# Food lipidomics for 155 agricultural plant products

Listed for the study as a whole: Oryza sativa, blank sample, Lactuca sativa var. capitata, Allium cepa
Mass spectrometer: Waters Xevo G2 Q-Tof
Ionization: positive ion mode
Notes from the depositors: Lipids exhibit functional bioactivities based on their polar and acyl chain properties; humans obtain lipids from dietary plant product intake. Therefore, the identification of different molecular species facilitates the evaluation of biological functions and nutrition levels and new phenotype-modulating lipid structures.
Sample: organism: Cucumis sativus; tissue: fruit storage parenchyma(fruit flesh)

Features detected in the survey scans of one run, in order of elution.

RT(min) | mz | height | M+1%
9.43 | 871.559 | 7.9e2 | -
9.43 | 279.156 | 5.1e2 | -
9.43 | 762.691 | 4.3e2 | -
9.43 | 930.837 | 4.0e2 | -
9.43 | 689.491 | 3.8e2 | -
9.43 | 945.871 | 3.6e2 | -
9.44 | 167.029 | 7.5e2 | -
9.44 | 1397.275 | 4.5e2 | -
9.44 | 424.404 | 8.7e2 | -
9.45 | 758.568 | 4.8e2 | -
9.45 | 156.140 | 3.8e2 | -
9.45 | 690.502 | 8.8e2 | -
9.45 | 183.145 | 7.6e2 | -
9.45 | 142.125 | 4.4e2 | -
9.45 | 946.875 | 4.2e2 | 45
9.46 | 716.522 | 5.0e2 | -
9.46 | 872.565 | 3.8e2 | -
9.46 | 128.105 | 8.8e2 | -
9.46 | 151.123 | 6.0e2 | -
9.46 | 758.556 | 4.0e2 | -
9.46 | 129.107 | 4.0e2 | -
9.47 | 831.776 | 8.8e2 | -
9.47 | 111.092 | 4.4e2 | -
9.47 | 712.480 | 6.7e2 | -
9.47 | 207.158 | 5.2e2 | -
9.47 | 872.593 | 3.6e2 | -
9.47 | 129.099 | 3.5e2 | -
9.47 | 714.504 | 6.7e2 | -
9.47 | 199.170 | 6.2e2 | -
9.47 | 848.754 | 3.7e2 | -
9.48 | 171.149 | 7.3e2 | -
9.48 | 369.353 | 6.9e2 | -
9.48 | 830.775 | 1.2e3 | -
9.48 | 716.510 | 6.3e2 | -
9.48 | 981.847 | 6.3e2 | -
9.48 | 190.955 | 6.2e2 | -
9.48 | 171.134 | 4.1e2 | -
9.48 | 736.681 | 4.0e2 | -
9.48 | 710.465 | 3.2e2 | -
9.49 | 691.514 | 4.9e2 | -
9.49 | 1021.884 | 3.6e2 | -
9.49 | 142.122 | 3.8e2 | -
9.50 | 866.828 | 4.2e2 | -
9.50 | 980.869 | 1.3e3 | -
9.51 | 111.092 | 5.6e2 | -
9.51 | 158.155 | 5.4e2 | -
9.51 | 188.959 | 1.1e3 | -
9.51 | 190.958 | 1.0e3 | -
9.51 | 690.500 | 7.4e2 | -
9.51 | 449.334 | 6.1e2 | -
9.51 | 905.855 | 4.8e2 | -
9.51 | 694.659 | 5.7e2 | -
9.51 | 301.216 | 4.6e2 | -
9.51 | 206.155 | 4.6e2 | -
9.52 | 981.864 | 9.7e2 | 37
9.52 | 871.578 | 7.4e2 | 62
9.52 | 197.149 | 6.4e2 | -
9.52 | 139.121 | 5.9e2 | -
9.52 | 129.104 | 5.4e2 | -
9.52 | 199.166 | 3.6e2 | -
9.52 | 153.130 | 3.5e2 | -
9.52 | 693.441 | 3.5e2 | -
9.53 | 392.291 | 5.1e2 | -
9.53 | 155.123 | 4.8e2 | -
9.53 | 156.139 | 4.8e2 | -
9.53 | 715.521 | 3.2e2 | -
9.53 | 167.036 | 3.7e2 | -
9.54 | 720.648 | 3.7e2 | -
9.54 | 688.487 | 8.5e2 | -
9.54 | 871.560 | 6.1e2 | -
9.54 | 758.571 | 4.8e2 | -
9.54 | 149.030 | 4.1e2 | -
9.55 | 114.089 | 8.3e2 | -
9.55 | 427.386 | 5.3e2 | -
9.55 | 129.105 | 4.6e2 | -
9.55 | 980.888 | 4.2e2 | -
9.55 | 137.109 | 3.8e2 | -
9.55 | 114.093 | 7.3e2 | -
9.55 | 981.877 | 5.4e2 | -
9.55 | 279.161 | 4.7e2 | -
9.55 | 689.501 | 3.7e2 | -
9.55 | 969.859 | 4.9e2 | -
9.55 | 427.365 | 4.8e2 | -
9.56 | 151.126 | 4.2e2 | -
9.57 | 450.358 | 3.4e2 | -
9.57 | 184.149 | 3.3e2 | -
9.57 | 690.512 | 8.6e2 | -
9.57 | 142.120 | 5.3e2 | -
9.57 | 1426.382 | 3.8e2 | -
9.58 | 190.955 | 1.3e3 | -
9.58 | 151.121 | 7.7e2 | -
9.58 | 545.507 | 6.9e2 | -
9.58 | 139.125 | 5.7e2 | -
9.58 | 199.171 | 5.0e2 | -
9.58 | 714.517 | 4.7e2 | -
9.58 | 969.875 | 3.6e2 | -
9.58 | 717.452 | 3.5e2 | -
9.59 | 892.817 | 5.1e2 | -
9.59 | 155.116 | 9.5e2 | -
9.59 | 219.171 | 4.5e2 | -
9.59 | 546.507 | 3.3e2 | -
9.60 | 392.285 | 5.0e2 | -
9.61 | 125.105 | 5.6e2 | -
9.61 | 956.866 | 5.5e2 | -
9.61 | 780.539 | 3.4e2 | -
9.61 | 719.457 | 3.8e2 | -
9.62 | 129.101 | 3.8e2 | -
9.62 | 930.843 | 6.7e2 | -
9.62 | 1367.437 | 4.0e2 | -
9.63 | 690.504 | 1.0e3 | -
9.63 | 171.148 | 6.3e2 | -
9.64 | 188.953 | 1.0e3 | -
9.64 | 930.827 | 3.5e2 | -
9.64 | 956.856 | 4.7e2 | -
9.64 | 1049.923 | 3.9e2 | -
9.64 | 1006.860 | 3.3e2 | -
9.65 | 880.831 | 5.0e2 | -
9.65 | 712.491 | 6.9e2 | -
9.65 | 125.108 | 6.5e2 | -
9.65 | 207.161 | 5.1e2 | -
9.65 | 167.034 | 4.3e2 | -
9.65 | 717.447 | 4.3e2 | -
9.65 | 1008.900 | 3.8e2 | -
9.66 | 149.927 | 1.2e3 | -
9.66 | 715.512 | 3.6e2 | -
9.66 | 450.369 | 3.3e2 | -
9.66 | 392.281 | 6.0e2 | -
9.66 | 450.347 | 3.8e2 | -
9.67 | 871.570 | 5.5e2 | -
9.67 | 338.339 | 4.2e2 | -
9.68 | 188.961 | 8.4e2 | -
9.68 | 714.506 | 7.8e2 | -
9.68 | 183.149 | 9.3e2 | -
9.68 | 756.552 | 4.6e2 | -
9.68 | 301.210 | 4.3e2 | -
9.69 | 149.024 | 1.1e3 | -
9.69 | 114.093 | 5.9e2 | -
9.69 | 1006.902 | 5.3e2 | -
9.69 | 241.199 | 4.4e2 | -
9.70 | 450.355 | 3.5e2 | -
9.70 | 956.881 | 4.4e2 | -
9.71 | 190.956 | 9.8e2 | -
9.71 | 714.492 | 1.0e3 | -
9.71 | 279.157 | 5.3e2 | -
9.71 | 757.551 | 3.7e2 | -
9.72 | 171.152 | 5.6e2 | -
9.72 | 758.568 | 4.5e2 | -
9.72 | 241.205 | 3.8e2 | -
9.72 | 690.507 | 8.8e2 | -
9.73 | 114.092 | 6.9e2 | -
9.73 | 688.494 | 5.1e2 | 58
9.73 | 880.836 | 4.9e2 | -
9.73 | 908.831 | 4.2e2 | -
9.73 | 301.214 | 5.7e2 | -
9.74 | 137.106 | 3.2e2 | -
9.74 | 125.105 | 7.5e2 | -
9.74 | 158.157 | 3.4e2 | -
9.75 | 111.093 | 7.2e2 | -
9.75 | 151.123 | 6.5e2 | -
9.75 | 139.121 | 6.2e2 | -
9.75 | 714.506 | 6.1e2 | -
9.75 | 690.490 | 4.7e2 | -
9.75 | 710.476 | 3.2e2 | -
9.75 | 450.361 | 4.1e2 | -
9.75 | 155.120 | 6.8e2 | -
9.75 | 881.828 | 5.4e2 | -
9.76 | 190.958 | 1.1e3 | -
9.76 | 712.484 | 5.4e2 | -
9.76 | 909.830 | 9.2e2 | -
9.76 | 137.109 | 3.5e2 | -
9.77 | 715.500 | 3.3e2 | -
9.78 | 758.566 | 3.6e2 | -
9.78 | 695.467 | 4.3e2 | -
9.78 | 199.173 | 4.2e2 | -
9.78 | 984.893 | 3.7e2 | -
9.78 | 951.861 | 5.2e2 | -
9.78 | 950.843 | 4.9e2 | -
9.78 | 906.824 | 3.2e2 | -
9.79 | 871.556 | 4.0e2 | -
9.79 | 156.141 | 3.5e2 | -
9.79 | 413.261 | 3.4e2 | -
9.79 | 690.512 | 6.8e2 | -
9.80 | 207.161 | 5.7e2 | -
9.80 | 199.168 | 5.5e2 | -
9.80 | 301.216 | 5.1e2 | -
9.80 | 279.158 | 4.8e2 | -
9.80 | 950.880 | 3.5e2 | -
9.80 | 153.126 | 3.4e2 | -
9.80 | 872.568 | 5.8e2 | -
9.81 | 691.517 | 5.7e2 | -
9.81 | 158.155 | 5.2e2 | -
9.81 | 142.122 | 4.6e2 | -
9.81 | 1025.909 | 4.0e2 | -
9.81 | 984.941 | 3.4e2 | -
9.82 | 155.119 | 6.9e2 | -
9.82 | 427.375 | 6.0e2 | -
9.82 | 114.088 | 4.1e2 | -
9.82 | 125.107 | 7.4e2 | -
9.82 | 1024.924 | 5.4e2 | -
9.82 | 151.124 | 7.8e2 | -
